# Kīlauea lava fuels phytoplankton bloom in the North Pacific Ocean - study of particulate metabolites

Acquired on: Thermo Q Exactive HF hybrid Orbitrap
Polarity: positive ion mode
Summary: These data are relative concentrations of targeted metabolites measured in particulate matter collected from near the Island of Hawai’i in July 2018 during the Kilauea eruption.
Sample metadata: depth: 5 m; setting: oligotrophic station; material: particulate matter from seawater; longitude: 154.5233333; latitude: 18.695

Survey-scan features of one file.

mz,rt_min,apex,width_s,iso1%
146.0918,2.37,1.8e5,3,-
174.9567,2.37,1.2e5,132,-
99.0141,2.37,8.5e4,4,-
119.0716,2.37,5.5e4,3,-
119.0701,2.37,4.8e4,3,-
163.1168,2.37,4.8e4,4,-
113.0170,2.37,4.4e4,58,-
132.0777,2.37,4.2e4,3,-
90.5074,2.37,3.7e4,10,-
195.9935,2.37,1.5e5,642,-
222.6031,2.37,9.2e4,6,-
378.2148,2.37,6.1e4,4,-
98.0140,2.37,5.7e4,26,-
94.0736,2.37,4.7e4,3,-
107.9508,2.37,4.1e4,95,-
187.1144,2.37,3.7e4,4,-
226.8908,2.37,3.2e4,29,-
146.0934,2.38,3.2e5,3,-
115.9643,2.38,2.3e5,149,-
126.9721,2.38,1.6e5,138,-
133.9681,2.38,1.3e5,183,-
97.5148,2.38,8.1e4,110,-
96.9614,2.38,7.4e4,141,-
163.1198,2.38,4.3e4,3,-
171.9594,2.38,3.7e4,80,-
151.9786,2.38,4.2e4,81,-
136.0758,2.38,3.5e4,2,-
222.6053,2.39,6.4e4,4,-
148.5720,2.39,6.0e4,3,-
249.1849,2.39,3.6e4,10,-
160.1332,2.39,8.3e4,4,-
142.1227,2.39,6.0e4,4,-
229.0722,2.39,5.5e4,148,-
231.9708,2.39,3.8e4,67,-
124.0413,2.40,4.8e5,17,-
151.0914,2.40,7.7e4,4,-
197.0969,2.40,7.6e4,4,-
139.9822,2.40,7.0e4,144,-
172.9962,2.40,4.8e4,6,-
228.9240,2.40,3.5e4,8,-
235.9067,2.40,3.4e4,33,-
118.9676,2.41,3.6e4,74,-
233.8716,2.41,3.3e4,10,-
135.0805,2.41,3.4e4,9,-
295.1652,2.42,3.5e4,3,-
111.5221,2.42,5.4e4,3,-
231.8747,2.43,3.1e4,42,-
180.5745,2.44,5.4e4,4,-
183.9885,2.45,7.1e4,30,-
211.0616,2.45,4.9e4,68,-
150.9958,2.45,3.3e4,29,-
216.0949,2.46,1.3e5,11,-
180.5746,2.46,4.4e4,3,-
190.0723,2.46,2.2e5,5,-
265.1547,2.47,5.1e4,5,-
172.9961,2.47,4.2e4,5,-
178.9907,2.49,1.1e5,113,-
99.0141,2.50,8.5e4,6,-
127.9669,2.50,3.5e4,11,-
172.9960,2.51,3.5e4,1,-
140.9512,2.52,3.4e4,8,-
114.4976,2.53,3.6e4,6,-
353.0555,2.53,3.4e4,22,-
152.0567,2.53,1.0e5,5,-
157.1223,2.54,3.1e4,76,-
111.5221,2.55,5.6e4,8,-
111.0205,2.56,6.1e5,102,-
94.5462,2.56,1.7e5,6,-
99.0140,2.57,6.9e4,3,-
245.1860,2.57,7.9e4,4,-
214.1151,2.57,6.4e4,30,-
98.9846,2.57,6.4e4,7,-
141.9836,2.58,9.2e4,8,-
100.0332,2.58,5.0e4,56,-
163.0753,2.58,3.1e4,39,-
272.9615,2.59,3.1e4,10,-
216.0962,2.60,1.6e5,10,-
180.5746,2.60,5.1e4,9,-
152.9471,2.60,3.1e4,7,-
222.6048,2.61,5.5e4,14,-
256.0443,2.61,5.3e4,5,-
258.0424,2.61,4.1e4,6,-
230.1056,2.61,3.4e4,5,-
90.5074,2.61,4.0e4,13,-
169.0170,2.61,3.1e4,7,-
191.0308,2.62,7.6e4,4,-
295.1652,2.62,4.0e4,3,-
185.0420,2.62,3.2e4,44,-
151.0965,2.63,3.4e4,34,-
141.9835,2.64,9.1e4,9,-
140.0682,2.64,6.4e4,144,-
111.5221,2.64,5.6e4,5,-
123.1170,2.64,3.7e4,92,-
245.9154,2.64,3.4e4,98,-
137.0961,2.64,3.2e4,8,-
124.0414,2.65,3.8e5,4,-
206.0672,2.65,1.3e5,4,-
101.5280,2.65,3.6e4,18,-
171.1014,2.68,4.1e4,10,-
111.5218,2.69,5.1e4,3,-
274.1219,2.69,3.5e4,17,-
214.2531,2.69,3.2e4,8,-
193.0628,2.69,3.3e4,22,-
216.0943,2.70,1.3e5,13,-
180.5746,2.70,4.7e4,11,-
124.0413,2.71,3.9e5,5,-
94.5462,2.72,1.4e5,14,-
165.0458,2.72,3.3e4,15,-
114.4976,2.72,3.1e4,8,-
208.1332,2.74,3.6e4,23,-
94.5461,2.75,1.6e5,6,-
111.5219,2.76,5.5e4,4,-
171.1010,2.76,3.7e4,5,-
99.5316,2.79,4.4e5,222,-
111.5220,2.79,4.5e4,2,-
168.0254,2.79,3.4e4,11,-
393.2095,2.79,1.9e5,5,-
371.2277,2.79,1.9e5,5,20
416.2855,2.79,1.0e5,5,-
141.9835,2.80,7.8e4,2,-
99.0140,2.81,7.1e4,1,-
111.5221,2.81,4.2e4,4,-
394.2129,2.81,3.5e4,4,-
94.5461,2.81,1.7e5,4,-
124.0413,2.82,4.0e5,12,-
262.1186,2.82,3.3e4,2,-
172.9962,2.82,4.6e4,7,-
263.9259,2.82,3.9e4,124,-
171.1004,2.84,3.3e4,11,-
99.0141,2.85,8.2e4,8,-
141.9836,2.86,8.5e4,5,-
90.5074,2.87,3.3e4,29,-
278.8903,2.90,3.4e4,18,-
402.2334,2.90,8.3e4,4,-
172.9957,2.90,4.5e4,5,-
177.1325,2.90,3.6e4,3,-
329.1343,2.90,3.1e4,3,-
157.0472,2.90,3.1e4,4,-
231.1161,2.91,7.2e5,23,11
176.5537,2.91,5.8e5,21,-
219.0474,2.91,4.6e5,156,13
215.0867,2.91,2.0e5,18,-
228.1050,2.91,7.8e4,19,-
298.0420,2.91,6.1e4,8,-
238.0673,2.91,3.9e4,11,-
177.5516,2.91,3.6e4,10,-
259.1475,2.91,4.7e5,26,14
149.0233,2.91,4.2e5,99,-
278.0271,2.91,3.5e5,18,10
339.0686,2.91,3.2e5,22,12
188.5634,2.91,2.1e5,7,-
277.0981,2.91,1.1e5,17,-
317.0910,2.91,6.4e4,8,-
293.9993,2.91,5.6e4,10,-
274.0895,2.91,5.6e4,4,-
228.2322,2.91,5.3e4,7,-
183.9879,2.91,5.2e4,2,-
274.1219,2.91,4.6e4,17,-
291.1056,2.91,4.6e4,58,-
252.0455,2.91,4.1e4,18,-
239.0334,2.91,3.9e4,14,-
187.1263,2.91,3.8e4,12,-
169.5636,2.91,3.7e4,17,-
190.0581,2.91,3.6e4,4,-
315.0953,2.91,3.5e4,14,-
151.0753,2.91,3.4e4,60,-
200.0376,2.91,3.3e4,56,-
135.1169,2.91,3.1e4,9,-
215.0895,2.92,3.5e5,21,-
255.0110,2.92,1.2e5,18,-
354.0331,2.92,1.2e5,18,-
279.1591,2.92,1.0e5,20,-
214.8997,2.92,8.7e4,3,-
169.1223,2.92,6.2e4,6,-
111.5221,2.92,4.9e4,4,-
146.0933,2.92,3.7e4,4,-
159.5597,2.92,3.4e4,10,-
183.1015,2.92,3.3e4,29,-
447.3469,2.92,3.2e4,17,-
192.1383,2.92,3.2e4,13,-
213.2835,2.92,9.1e4,2,-
184.5399,2.92,8.5e4,6,-
141.9835,2.92,8.3e4,3,-
172.1525,2.92,5.3e4,13,-
196.5497,2.92,4.0e4,10,-
198.1853,2.92,3.5e4,10,-
137.0961,2.92,3.3e4,37,-
228.0688,2.93,3.6e5,281,-
316.0526,2.93,8.6e4,16,-
159.0110,2.93,7.9e4,22,-
180.5747,2.93,6.7e4,3,-
197.0480,2.93,3.6e4,5,-
237.0006,2.93,3.6e4,20,-
130.0863,2.93,3.5e4,88,-
245.0955,2.93,3.2e4,98,-
380.0950,2.93,3.2e4,11,-
97.0081,2.93,4.7e4,111,-
172.9962,2.93,4.4e4,12,-
97.0401,2.93,3.1e4,24,-
121.1014,2.93,3.1e4,52,-
